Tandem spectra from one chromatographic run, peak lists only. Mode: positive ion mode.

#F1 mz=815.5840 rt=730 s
- 615.4050 | 3
- 616.4094 | 1
- 815.5809 | 100

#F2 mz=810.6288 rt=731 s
- 89.0590 | 2
- 133.0848 | 2
- 213.1834 | 2
- 227.1993 | 100
- 241.2148 | 90
- 255.2297 | 2

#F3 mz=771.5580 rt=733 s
- 571.3791 | 3
- 572.3827 | 1
- 771.5553 | 100

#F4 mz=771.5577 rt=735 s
- 571.3780 | 3
- 572.3813 | 1
- 771.5546 | 100

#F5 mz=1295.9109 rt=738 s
- 88.1220 | 31
- 240.2840 | 30
- 348.8191 | 32
- 378.1641 | 31
- 419.0270 | 30
- 493.2701 | 30
- 700.4824 | 31
- 937.0261 | 30
- 996.6285 | 100
- 997.6199 | 82

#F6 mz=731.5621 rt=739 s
- 730.5378 | 11
- 731.5596 | 100
- 731.6710 | 3
- 731.7192 | 3

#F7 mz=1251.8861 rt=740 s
- 96.1244 | 36
- 106.8566 | 31
- 277.0424 | 36
- 518.2205 | 34
- 903.3372 | 35
- 946.0424 | 35
- 952.5997 | 100
- 953.6015 | 88
- 1075.5599 | 33
- 1133.6675 | 33

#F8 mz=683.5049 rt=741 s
- 483.3259 | 1
- 683.5027 | 100

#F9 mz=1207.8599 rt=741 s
- 116.9317 | 11
- 127.1246 | 12
- 239.1754 | 10
- 261.3290 | 12
- 774.2367 | 11
- 907.5902 | 46
- 908.5950 | 43
- 987.6326 | 12
- 1181.6155 | 14
- 1207.8490 | 100

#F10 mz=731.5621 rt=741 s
- 730.5381 | 16
- 731.5604 | 100

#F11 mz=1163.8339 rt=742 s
- 77.0697 | 7
- 138.1727 | 7
- 228.0627 | 7
- 273.0071 | 7
- 462.9358 | 7
- 863.5625 | 31
- 864.5638 | 43
- 865.5645 | 12
- 905.4458 | 7
- 1163.8254 | 100

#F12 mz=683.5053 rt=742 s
- 483.3264 | 2
- 484.3289 | 1
- 683.5031 | 100

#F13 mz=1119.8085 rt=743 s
- 160.1158 | 2
- 245.8190 | 2
- 261.9631 | 2
- 318.8840 | 2
- 550.9288 | 2
- 819.5430 | 13
- 820.5279 | 7
- 959.6127 | 2
- 1060.8657 | 2
- 1119.8013 | 100

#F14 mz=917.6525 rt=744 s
- 52.9031 | 1
- 718.4700 | 1
- 917.6479 | 100

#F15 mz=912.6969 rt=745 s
- 89.0590 | 3
- 133.0852 | 3
- 199.1677 | 2
- 227.1993 | 100
- 228.2026 | 1
- 241.2148 | 16
- 255.2305 | 92
- 269.2463 | 1
- 283.2609 | 2

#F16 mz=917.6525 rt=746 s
- 218.9254 | 1
- 227.2028 | 1
- 309.2769 | 4
- 323.2562 | 3
- 504.1212 | 1
- 535.8615 | 1
- 614.2043 | 1
- 717.4668 | 2
- 891.6271 | 1
- 917.6478 | 100

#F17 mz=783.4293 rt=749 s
- 270.9846 | 12
- 273.1786 | 11
- 274.1820 | 2
- 288.9952 | 2
- 329.0259 | 7
- 453.2805 | 2
- 555.2177 | 100
- 556.2209 | 27
- 557.2194 | 4
- 783.4249 | 35

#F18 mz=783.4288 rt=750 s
- 270.9844 | 14
- 271.9879 | 2
- 273.1787 | 11
- 274.1823 | 3
- 288.9952 | 3
- 329.0257 | 7
- 555.2176 | 100
- 556.2209 | 62
- 557.2183 | 13
- 783.4247 | 36

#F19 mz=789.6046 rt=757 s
- 71.0845 | 1
- 107.1130 | 1
- 227.1968 | 1
- 562.4429 | 1
- 563.4503 | 1
- 564.4511 | 1
- 789.6072 | 100

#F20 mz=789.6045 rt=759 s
- 562.4443 | 1
- 789.6058 | 100

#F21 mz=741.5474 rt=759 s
- 541.3665 | 1
- 741.5440 | 100

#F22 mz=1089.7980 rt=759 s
- 126.0295 | 4
- 284.3349 | 3
- 377.2165 | 4
- 540.8940 | 3
- 671.9907 | 3
- 789.5275 | 17
- 790.5166 | 3
- 805.5583 | 4
- 1073.7249 | 3
- 1089.7916 | 100

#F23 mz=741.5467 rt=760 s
- 541.3674 | 2
- 741.5439 | 100

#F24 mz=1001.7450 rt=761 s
- 58.9041 | 3
- 192.9039 | 3
- 330.1201 | 4
- 388.2387 | 4
- 522.5427 | 4
- 701.4766 | 59
- 702.4801 | 99
- 703.4824 | 27
- 704.4658 | 4
- 1001.7390 | 100

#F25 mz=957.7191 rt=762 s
- 96.9116 | 1
- 375.1939 | 1
- 399.0883 | 1
- 400.2611 | 1
- 453.1245 | 1
- 464.4406 | 1
- 657.4506 | 26
- 658.4540 | 13
- 659.4598 | 3
- 957.7151 | 100

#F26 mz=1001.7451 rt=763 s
- 53.9964 | 2
- 375.9314 | 2
- 417.8545 | 2
- 584.7310 | 2
- 632.9855 | 2
- 701.4771 | 21
- 702.4827 | 9
- 970.2605 | 2
- 991.4105 | 2
- 1001.7413 | 100

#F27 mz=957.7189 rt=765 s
- 87.9333 | 1
- 126.9362 | 1
- 234.9741 | 1
- 382.2679 | 1
- 530.5606 | 1
- 657.4504 | 32
- 658.4539 | 11
- 659.4584 | 1
- 718.7300 | 1
- 957.7158 | 100

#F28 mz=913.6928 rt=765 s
- 66.0402 | 2
- 427.7475 | 2
- 613.4251 | 71
- 614.4279 | 100
- 615.4314 | 21
- 616.4303 | 4
- 754.2094 | 2
- 845.7862 | 3
- 860.8884 | 2
- 913.6881 | 75

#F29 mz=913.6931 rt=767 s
- 124.9565 | 2
- 182.8366 | 2
- 294.0242 | 2
- 545.5386 | 2
- 570.1680 | 1
- 613.4249 | 35
- 614.4244 | 7
- 708.9039 | 2
- 752.8779 | 1
- 913.6901 | 100

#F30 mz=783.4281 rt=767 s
- 270.9841 | 11
- 273.1785 | 9
- 288.9948 | 1
- 307.2202 | 1
- 329.0259 | 6
- 453.2797 | 2
- 481.3445 | 3
- 482.3457 | 3
- 555.2173 | 100
- 783.4268 | 38

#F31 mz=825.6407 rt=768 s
- 525.3727 | 84
- 526.3760 | 28
- 527.3779 | 4
- 825.6371 | 100

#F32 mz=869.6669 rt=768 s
- 173.0169 | 2
- 176.9370 | 2
- 190.7770 | 2
- 318.0495 | 2
- 323.8521 | 2
- 324.7756 | 2
- 569.3986 | 42
- 570.4081 | 7
- 784.4122 | 4
- 869.6632 | 100

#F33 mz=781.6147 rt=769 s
- 481.3471 | 100
- 482.3503 | 17
- 781.6116 | 87

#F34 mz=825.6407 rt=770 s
- 136.9698 | 1
- 171.0762 | 2
- 242.0576 | 2
- 309.1368 | 2
- 525.3724 | 86
- 526.3758 | 15
- 536.7651 | 2
- 739.5165 | 1
- 763.6831 | 2
- 825.6379 | 100

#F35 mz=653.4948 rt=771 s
- 425.2823 | 1
- 453.3173 | 1
- 653.4930 | 100

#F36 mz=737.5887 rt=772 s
- 437.3209 | 100
- 438.3241 | 22
- 737.5853 | 52

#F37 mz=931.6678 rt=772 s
- 67.9224 | 1
- 72.9897 | 1
- 96.9130 | 1
- 269.0118 | 1
- 293.8428 | 1
- 309.2806 | 1
- 703.4545 | 2
- 731.4757 | 2
- 744.1388 | 1
- 931.6638 | 100

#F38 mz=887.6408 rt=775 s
- 194.1156 | 2
- 212.0259 | 2
- 360.8749 | 2
- 365.8122 | 2
- 433.4724 | 2
- 530.8811 | 2
- 581.5132 | 2
- 656.9415 | 2
- 688.4630 | 3
- 887.6376 | 100

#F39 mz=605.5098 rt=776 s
- 227.1986 | 1
- 305.2436 | 2
- 323.2537 | 100
- 324.2578 | 2
- 605.5018 | 54

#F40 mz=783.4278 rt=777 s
- 230.9921 | 1
- 270.9840 | 12
- 273.1780 | 11
- 288.9939 | 3
- 307.2209 | 1
- 329.0256 | 5
- 453.2763 | 2
- 555.2167 | 100
- 556.2195 | 16
- 783.4232 | 37

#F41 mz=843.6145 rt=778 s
- 114.9928 | 2
- 146.0820 | 2
- 245.8741 | 3
- 278.7696 | 2
- 288.9109 | 2
- 520.0289 | 3
- 564.2060 | 2
- 643.4370 | 2
- 747.0225 | 3
- 843.6109 | 100

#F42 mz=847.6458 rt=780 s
- 158.0579 | 1
- 201.9537 | 1
- 211.1811 | 1
- 475.3220 | 1
- 631.0567 | 1
- 713.4021 | 1
- 812.5791 | 1
- 829.3065 | 1
- 843.8468 | 1
- 847.6420 | 100

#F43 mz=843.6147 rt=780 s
- 57.9317 | 4
- 172.8873 | 4
- 239.1185 | 4
- 308.8739 | 4
- 322.7972 | 4
- 326.7718 | 5
- 383.7262 | 4
- 598.0950 | 4
- 819.3793 | 4
- 843.6109 | 100

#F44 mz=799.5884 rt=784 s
- 571.3801 | 2
- 572.3799 | 1
- 599.4098 | 2
- 600.4056 | 1
- 799.5856 | 100

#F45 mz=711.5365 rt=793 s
- 227.1999 | 1
- 483.3264 | 1
- 511.3572 | 1
- 711.5338 | 100

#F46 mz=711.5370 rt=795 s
- 483.3229 | 1
- 511.3546 | 1
- 711.5343 | 100

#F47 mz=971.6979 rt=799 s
- 193.1841 | 1
- 283.2636 | 1
- 812.4106 | 1
- 937.6671 | 1
- 971.6935 | 100

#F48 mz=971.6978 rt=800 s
- 181.2325 | 1
- 358.7410 | 1
- 529.0066 | 1
- 654.8387 | 1
- 758.2546 | 1
- 842.0606 | 1
- 844.7528 | 1
- 924.5485 | 1
- 937.6722 | 1
- 971.6935 | 100

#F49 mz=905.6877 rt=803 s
- 67.9733 | 1
- 100.0458 | 1
- 363.0640 | 1
- 465.1051 | 1
- 538.4880 | 1
- 576.4929 | 1
- 651.6400 | 1
- 721.9802 | 1
- 822.2888 | 1
- 905.6842 | 100

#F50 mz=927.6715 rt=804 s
- 129.1665 | 1
- 197.8268 | 1
- 227.1990 | 1
- 344.6649 | 1
- 362.3105 | 1
- 494.7173 | 1
- 581.0672 | 1
- 893.6417 | 1
- 927.6678 | 100

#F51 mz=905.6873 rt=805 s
- 65.9297 | 1
- 304.0228 | 1
- 322.3288 | 1
- 480.5251 | 1
- 484.2756 | 1
- 718.6621 | 1
- 736.3859 | 1
- 803.9255 | 1
- 851.3773 | 1
- 905.6845 | 100

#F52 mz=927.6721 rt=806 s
- 56.0194 | 1
- 136.9730 | 1
- 227.1989 | 2
- 228.8961 | 1
- 326.9022 | 1
- 363.0560 | 1
- 578.6901 | 1
- 718.0456 | 1
- 927.6680 | 100

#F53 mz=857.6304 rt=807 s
- 629.4166 | 1
- 633.4429 | 1
- 857.6261 | 100

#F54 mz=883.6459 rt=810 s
- 227.1993 | 1
- 303.2281 | 1
- 883.6423 | 100

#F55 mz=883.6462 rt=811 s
- 227.1998 | 1
- 883.6424 | 100

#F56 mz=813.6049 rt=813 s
- 585.3798 | 1
- 813.6012 | 100

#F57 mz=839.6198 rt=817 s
- 227.1994 | 3
- 839.6165 | 100

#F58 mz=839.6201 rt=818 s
- 227.1994 | 3
- 839.6170 | 100

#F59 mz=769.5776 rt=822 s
- 195.0027 | 1
- 229.0011 | 1
- 541.3615 | 1
- 769.5745 | 100

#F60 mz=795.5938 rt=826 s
- 227.1992 | 3
- 795.5907 | 100

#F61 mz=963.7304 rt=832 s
- 131.9067 | 2
- 183.9423 | 2
- 267.1239 | 1
- 378.1068 | 2
- 381.7053 | 2
- 390.3721 | 2
- 534.4729 | 2
- 551.2828 | 2
- 714.7166 | 2
- 963.7248 | 100

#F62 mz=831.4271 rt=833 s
- 270.9842 | 24
- 273.1780 | 10
- 288.9953 | 4
- 321.1776 | 13
- 329.0258 | 13
- 555.2172 | 100
- 556.2207 | 21
- 603.2169 | 64
- 604.2198 | 15
- 831.4232 | 60

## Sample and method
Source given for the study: environmental samples
Acquired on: LTQ Orbitrap Elite
Material: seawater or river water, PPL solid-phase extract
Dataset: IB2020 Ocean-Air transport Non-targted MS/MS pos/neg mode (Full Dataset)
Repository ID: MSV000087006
